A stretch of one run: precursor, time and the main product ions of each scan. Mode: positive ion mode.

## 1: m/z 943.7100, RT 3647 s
 Product m/z       I(rel)
     269.312            4
     309.346            9
     469.477           38
     471.882            4
     483.468           56
     497.441          100
     514.444            6
     554.524            6
     565.964           19
     583.435           14
     607.443           11
     617.796            6
     621.310            4
     656.326            5
     729.538            7
     809.951            7
     827.367            7
     838.359            4
     841.944            4
     844.918           11
     881.128           12
     885.632            9
     900.090            5
     908.039            7
     908.851            5
     909.718            7
     911.943            9
     915.265           19
     926.429           33
     927.055           11

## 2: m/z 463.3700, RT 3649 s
 Product m/z       I(rel)
      85.086           33
      99.064           44
     111.133           10
     141.102           69
     142.122           58
     143.103           16
     149.046           11
     150.070           12
     151.029           10
     156.101           46
     182.998           11
     227.151            7
     231.201            7
     277.198            7
     289.240           39
     290.177           96
     291.213           68
     295.141           37
     303.214           33
     304.254           68
     305.142           90
     307.296            6
     308.245           16
     309.213           32
     321.289            7
     322.315           16
     323.280           26
     333.162           16
     351.202           83
     403.202           13
     405.420            9
     407.441            7
     413.414           11
     435.528            8
     445.405          100
     446.321           31

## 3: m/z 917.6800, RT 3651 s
 Product m/z       I(rel)
     213.031           10
     283.287           35
     284.187           19
     309.249           27
     321.263           22
     336.272           12
     343.291           11
     373.301           16
     469.266           23
     470.511          100
     471.413           37
     484.020           19
     509.610           10
     547.448           16
     598.391            9
     633.727           27
     635.835           18
     637.608           26
     673.289           16
     681.963           14
     703.900           11
     722.263           16
     724.444           25
     742.383           12
     808.671           28
     817.646           12
     851.803           18
     852.598           17
     855.849           55
     864.716           44
     881.186           20
     882.563           70
     885.645           22
     890.741           12
     899.416           86
     900.406           47

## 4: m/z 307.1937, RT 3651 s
 Product m/z       I(rel)
     109.103            3
     121.030            8
     149.025          100
     213.057            3
     265.972            2

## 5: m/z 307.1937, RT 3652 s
 Product m/z       I(rel)
      85.074           25
      99.119           11
     141.151           22
     148.987          100
     167.066           29
     289.190           24

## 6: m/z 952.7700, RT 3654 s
 Product m/z       I(rel)
     297.311           23
     363.245           27
     502.297           12
     628.429           15
     639.373           28
     640.427           41
     679.691           35
     683.949           19
     704.855           51
     724.611           31
     725.773           18
     729.549           18
     761.283           45
     769.870           45
     779.641           41
     828.502           27
     830.977           34
     832.104           14
     864.796           34
     895.296           22
     895.921           23
     916.751           38
     922.039           43
     934.924          100
     935.625           50

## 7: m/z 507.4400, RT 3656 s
 Product m/z       I(rel)
      97.102            2
     155.849            2
     214.988            6
     221.834            2
     225.007            5
     227.023            4
     241.002            6
     243.019          100
     253.041           12
     255.056           15
     259.014           26
     261.028            3
     271.051           80
     277.026            3
     289.062            2
     361.846            2

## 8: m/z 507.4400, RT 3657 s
 Product m/z       I(rel)
     223.024            2
     224.929           22
     235.057            3
     241.026            3
     242.990            3
     252.986           22
     271.087            3
     448.426            4
     461.481           11
     462.391          100
     477.311           17
     489.409           10
     490.441            3
     495.327            4

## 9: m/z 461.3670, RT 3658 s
 Product m/z       I(rel)
      99.121           32
     113.132            8
     141.105           63
     149.096           12
     155.115           48
     289.083          100
     303.292           74
     307.208           30
     321.301           33
     443.531            3

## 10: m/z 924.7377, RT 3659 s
 Product m/z       I(rel)
     283.338           39
     431.195          100
     469.458           47
     533.171           58
     533.787           20
     581.492           48
     587.145           22
     603.818           46
     635.970           29
     642.485           40
     648.730           32
     658.689           44
     664.744           53
     669.652           28
     670.711           37
     688.547           53
     707.730           42
     728.289           32
     734.449           51
     767.601           42
     814.362           36
     839.496           21
     867.197           20
     880.112           37
     886.613           17
     889.852           57
     906.236           30
     907.433           21
     908.459           34

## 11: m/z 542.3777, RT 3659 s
 Product m/z       I(rel)
     110.090            3
     134.006            3
     198.819            4
     230.985            3
     243.020          100
     245.103            3
     253.040           10
     255.056           17
     259.015           35
     268.321            3
     271.051           73
     307.176            3
     317.175            3
     325.224            3
     374.855            6
     409.866            3
     420.297            3
     463.228            3
     507.342           16

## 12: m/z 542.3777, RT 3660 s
 Product m/z       I(rel)
     410.391            6
     465.343            7
     477.359            4
     479.536            2
     495.323           58
     497.571            2
     507.407           77
     524.531           43
     525.412          100
     526.038            3

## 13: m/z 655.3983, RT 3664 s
 Product m/z       I(rel)
     194.953           52
     283.194            5
     342.422            6
     347.017            5
     396.321            5
     400.150            6
     413.283            7
     429.354            6
     437.263            6
     438.491            6
     449.186            8
     454.545            5
     461.800            8
     469.380           18
     483.522            5
     492.325            5
     497.342            8
     514.187            6
     535.493            5
     543.258           10
     567.597            8
     570.292            8
     591.683            6
     592.604           14
     595.295           24
     597.427           17
     599.393           37
     609.776            6
     611.205            8
     612.460            5
     618.635            5
     620.012            6
     636.720           18
     637.611           74
     638.349          100
     646.433           10

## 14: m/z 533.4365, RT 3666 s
 Product m/z       I(rel)
     141.043            3
     151.180            3
     203.108            4
     221.137            3
     253.127           15
     265.324            3
     277.310            3
     291.297            3
     293.245            3
     299.356            4
     305.340            3
     307.317            3
     319.269            3
     345.172            3
     366.188            3
     391.340            4
     393.296           34
     407.674            3
     419.463            3
     432.358            4
     435.386            7
     445.485            3
     448.796            6
     461.523            6
     475.445           11
     477.077            4
     487.736            4
     488.472            7
     489.455            4
     496.545            3
     497.377            4
     514.481           18
     515.555          100
     516.507           35
     517.518            4
     525.036           10

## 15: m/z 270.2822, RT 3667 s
 Product m/z       I(rel)
     130.095            3
     133.169            3
     144.139            5
     152.084            4
     158.107          100
     159.201            3
     192.927            3
     194.004            2
     196.146            2
     206.143            3
     210.213            5
     211.124            2
     216.221            3
     224.235            9
     228.215            7
     252.256           32
     253.215           12

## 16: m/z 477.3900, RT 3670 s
 Product m/z       I(rel)
      85.059           11
      99.066           19
     113.142           10
     123.088            8
     141.101           20
     149.057            9
     155.121           18
     156.203           14
     157.128            9
     169.217           13
     170.179           19
     225.017           24
     235.288            6
     281.145           10
     289.324            6
     291.273           13
     304.193           20
     305.299           17
     308.129            7
     309.215           17
     317.946           16
     319.257           19
     323.263           11
     335.329            6
     336.310            8
     347.285            9
     351.291           26
     365.378            6
     381.201            6
     417.337           18
     419.479            7
     427.417            7
     432.852           16
     441.521            8
     459.519          100
     460.409           29

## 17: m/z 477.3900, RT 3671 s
 Product m/z       I(rel)
     113.147           12
     141.131           21
     148.993            4
     149.943            6
     155.146           11
     156.174            5
     169.170            6
     225.005           15
     289.133           10
     290.223           12
     291.209           25
     302.868            5
     304.126           13
     305.181           18
     308.212            6
     309.182           10
     317.298           12
     318.350           10
     319.305            8
     323.307            6
     329.186            4
     333.214            8
     337.297            8
     345.329            5
     351.181           12
     365.259            7
     403.393            8
     405.373            5
     417.502            5
     419.035            5
     421.427            4
     441.506            8
     449.467            5
     459.478          100
     460.374           25
     468.902            8

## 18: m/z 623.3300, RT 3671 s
 Product m/z       I(rel)
     117.011          100
     147.022           12
     147.118            3
     159.022           10
     165.033           17
     210.994            3
     211.054            8
     215.085           15
     223.055            2
     229.005            9
     267.120            3
     271.209            2
     279.118            2
     297.127            3
     305.038            4
     315.137            2
     323.180           14
     331.090           14
     353.191           26
     361.100           46
     371.201           12
     387.153           22
     417.163           88
     433.157            4
     434.161           10
     511.200            4
     623.326           35

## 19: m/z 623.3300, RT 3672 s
 Product m/z       I(rel)
     361.053           16
     417.107          100
     417.870            4
     567.359            8
     605.649            2

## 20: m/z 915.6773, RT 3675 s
 Product m/z       I(rel)
     232.187            4
     283.960            3
     369.168            2
     399.287            4
     469.475          100
     483.331            6
     537.736            3
     635.304            2
     653.264            7
     655.801            3
     673.812            3
     687.442            5
     744.807            4
     757.062            9
     786.137            3
     815.771            9
     830.740            4
     841.251            4
     842.910            4
     843.630            5
     855.745            4
     858.293            4
     865.522            4
     871.815            8
     897.833           29
     898.651            5

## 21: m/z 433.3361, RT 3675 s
 Product m/z       I(rel)
      95.087            3
      98.985           40
     149.025          100
     167.036            4
     195.141            2
     208.953            4
     210.952            6
     245.250            2
     250.015            3
     280.126            2
     297.371            2
     362.047            2

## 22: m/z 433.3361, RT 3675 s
 Product m/z       I(rel)
      85.102           42
     127.054           59
     141.077           54
     148.979           21
     273.821            4
     275.084          100
     289.070           84
     289.726            2
     293.146           33
     307.147           26
     320.915           20
     322.981           12
     397.382            3
     415.384           15
     416.397            5

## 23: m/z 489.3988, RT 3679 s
 Product m/z       I(rel)
     113.116           15
     127.157           13
     141.105           45
     149.014           27
     155.129            9
     167.056           11
     169.195            5
     182.145            4
     183.184           12
     191.238            3
     221.067            5
     237.193            5
     247.237           12
     289.180           40
     303.230           11
     306.110            3
     307.276          100
     317.326           20
     321.247           29
     331.251           14
     335.330           16
     341.421            4
     349.360           28
     403.262            4
     405.417            7
     412.261            3
     417.936            4
     431.525            5
     433.449            7
     447.435            5
     453.076           19
     459.407            6
     471.524           51
     472.434           14
     478.322            4
     481.068            9

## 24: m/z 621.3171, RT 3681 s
 Product m/z       I(rel)
     121.102            1
     147.118            3
     159.082            3
     175.017            1
     189.165            1
     193.043            2
     197.134            1
     213.166            4
     215.145           10
     223.054           10
     227.203            1
     231.080            1
     241.063            1
     241.198            2
     243.177            4
     245.001            1
     271.208           22
     279.117           19
     281.131            1
     295.112            1
     297.129            1
     321.030            1
     335.180           16
     351.175            1
     377.096            3
     397.062            2
     427.068            3
     433.158           24
     453.127           12
     509.190           31
     547.304            1
     565.255            4
     621.316          100

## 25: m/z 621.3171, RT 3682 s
 Product m/z       I(rel)
     215.081            5
     241.177            7
     271.161           14
     279.056            6
     335.118           16
     377.153            2
     433.145           11
     453.216            4
     509.184           41
     565.235          100
     566.174            2
     603.540            4

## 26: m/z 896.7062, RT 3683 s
 Product m/z       I(rel)
     281.295           13
     442.828           11
     487.555           17
     595.798            7
     598.367           11
     601.641           15
     608.402           11
     613.057           37
     614.725           22
     622.460           26
     640.226           15
     650.603           16
     658.487            8
     683.835            8
     689.536           23
     726.811           15
     738.688           28
     760.058            8
     796.877           18
     807.101           15
     809.576           11
     811.794           18
     817.171           34
     837.066           31
     851.633           23
     853.939           29
     854.715           10
     860.809            6
     861.941           26
     878.477           26
     879.702          100

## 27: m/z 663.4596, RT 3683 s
 Product m/z       I(rel)
     136.063           10
     217.020           43
     439.208           13
     469.333           24
     495.271          100
     551.334           70
     607.397           19

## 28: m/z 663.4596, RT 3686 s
 Product m/z       I(rel)
     216.962            5
     469.356           41
     551.331           18
     607.459          100
     645.616            2

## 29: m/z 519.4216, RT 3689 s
 Product m/z       I(rel)
     121.115            3
     191.099            5
     193.069            8
     213.134            4
     215.059            5
     235.151           10
     259.123            5
     283.163           15
     290.301            3
     295.205            6
     356.140            3
     393.385            3
     394.306            4
     399.099            5
     406.451            3
     407.307            3
     419.345           10
     437.682            4
     443.320            6
     445.219            4
     446.382            6
     447.500            4
     449.444            6
     452.531            3
     460.719            8
     461.538           17
     473.680            4
     475.481            4
     483.117            7
     484.381            5
     487.596            3
     488.220            4
     501.511          100
     502.658           27
     503.342           11
     506.200            3

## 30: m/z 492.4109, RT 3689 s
 Product m/z       I(rel)
     403.429            7
     421.428           19
     439.496            2
     447.504           16
     448.362          100
     475.441            8

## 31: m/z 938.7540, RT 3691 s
 Product m/z       I(rel)
     219.757            9
     311.388           44
     419.673            7
     439.361           14
     502.445           12
     509.773           10
     576.629           18
     581.608            8
     647.617           12
     651.711           11
     656.460            9
     664.718           14
     677.834           34
     812.683           13
     813.469           12
     822.007           17
     830.782            7
     843.377           14
     853.394           12
     875.688           43
     878.506           28
     879.890           11
     882.343           12
     883.013           35
     897.235           19
     902.871           27
     907.463           17
     908.493           22
     920.822          100
     921.614            9
     930.132           25

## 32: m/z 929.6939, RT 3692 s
 Product m/z       I(rel)
     347.384            4
     370.143           10
     374.318            6
     405.451            5
     459.516           12
     469.424           99
     470.029            6
     483.402          100
     587.859           12
     614.459           14
     619.625            9
     685.585            7
     701.654           10
     721.533            9
     753.633           17
     757.995            6
     792.105            6
     796.512            9
     813.732            5
     819.917            6
     841.950            8
     844.772           13
     855.986            9
     871.755           25
     883.813            9
     897.565           23
     900.533           31
     909.478           17
     912.043           47
     921.182           29

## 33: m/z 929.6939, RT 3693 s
 Product m/z       I(rel)
     205.138           11
     332.374            9
     359.342           13
     425.471            9
     453.335           22
     457.423           23
     469.555           62
     483.367           72
     591.879           12
     618.627            4
     637.507           34
     741.681           10
     743.598           19
     757.517           15
     764.378           15
     780.762            9
     799.812           11
     808.549           16
     813.666            8
     817.782            6
     828.685           15
     840.025           15
     841.893            9
     852.509           27
     853.975           10
     866.035           16
     869.612           44
     871.937           10
     875.780           17
     893.935           15
     895.769           23
     902.983           10
     909.616           10
     911.729          100
     912.344           23
     913.077           17

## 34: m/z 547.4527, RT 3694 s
 Product m/z       I(rel)
     227.197            3
     229.165            2
     237.210            2
     245.274            3
     251.220            4
     253.209            3
     269.157            5
     275.178            3
     292.304            3
     311.236            4
     313.377            6
     317.372            2
     319.288            6
     347.212            3
     353.074            3
     357.380            3
     361.232            4
     379.362            3
     397.240            3
     404.037            3
     427.517            3
     448.491            2
     449.507            3
     472.509            3
     475.359            5
     477.262            7
     483.696            4
     487.550           10
     489.569            9
     491.474            3
     495.548            4
     505.440            2
     513.517            3
     529.534          100
     530.663           44
     538.685            6

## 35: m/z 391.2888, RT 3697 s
 Product m/z       I(rel)
     141.187            2
     149.027           86
     167.026           30
     195.191            3
     233.112            7
     251.034            3
     261.114           18
     279.170          100
     289.300           10
     299.740            2
     309.229            2
     345.387            2
     373.384           27
     374.357            6
     379.727            2

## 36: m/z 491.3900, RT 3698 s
 Product m/z       I(rel)
     141.106            5
     142.095            4
     211.099            4
     237.059            3
     239.290            5
     281.199            3
     291.135            5
     308.332           12
     309.243            8
     323.200            7
     329.278            4
     331.309            8
     337.250            4
     351.307            5
     353.346            6
     359.304            3
     363.392            3
     366.395           53
     391.111            4
     403.281            8
     425.410            3
     431.271            6
     433.351            4
     435.096            8
     445.447            8
     446.416            8
     449.310            9
     450.483            6
     453.012            4
     455.086            6
     459.524            4
     463.520           10
     473.394          100
     474.412           20
     481.947            7
     483.213            8

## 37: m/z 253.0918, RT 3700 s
 Product m/z       I(rel)
      99.037            5
     107.140            2
     123.062            5
     141.091            3
     143.088            2
     175.124           13
     177.086           14
     178.110            6
     191.225           10
     193.015           63
     193.856            4
     195.045           51
     196.109            4
     197.180           11
     207.217           16
     209.185            4
     211.012           64
     217.204           20
     221.254            3
     225.113           14
     235.138          100
     236.034            5
     237.127            5
     240.998            2

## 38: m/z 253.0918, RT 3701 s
 Product m/z       I(rel)
      97.093            6
      99.111            3
     109.058            3
     133.165            3
     147.031            3
     149.091            5
     151.044           13
     153.138            5
     157.200            2
     165.200            6
     169.049            9
     175.060           15
     177.057           21
     193.100           58
     195.044           44
     197.221           12
     207.195            6
     209.155           10
     211.115           48
     217.216            5
     218.251            2
     221.135           10
     223.163            3
     225.003           16
     226.105            2
     235.121          100
     236.198            5
     244.159            3

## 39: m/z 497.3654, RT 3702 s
 Product m/z       I(rel)
     170.995            9
     235.230            5
     237.223            5
     244.257            5
     253.312            5
     314.339            5
     329.230           37
     341.343            6
     343.266           13
     357.266           25
     407.386            4
     425.343           14
     434.001            4
     437.467           11
     439.350           10
     440.290            8
     441.282           17
     454.285           10
     469.447            8
     479.492          100
     480.419           34
     481.297            7
     488.865           10

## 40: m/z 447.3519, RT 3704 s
 Product m/z       I(rel)
      85.111           28
      99.065           20
     141.081           82
     148.986            8
     287.936            6
     289.104          100
     307.158           34

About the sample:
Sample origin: Mus musculus
Mass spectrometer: LTQ Orbitrap Velos
Preparation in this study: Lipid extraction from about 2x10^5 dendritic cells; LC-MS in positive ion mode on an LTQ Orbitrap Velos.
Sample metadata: method: lipidomics, positive mode, LTQ Orbitrap Velos; time: 8 h; material: dendritic cells; treatment: West Nile virus wild type (WNV-NY)
Dataset: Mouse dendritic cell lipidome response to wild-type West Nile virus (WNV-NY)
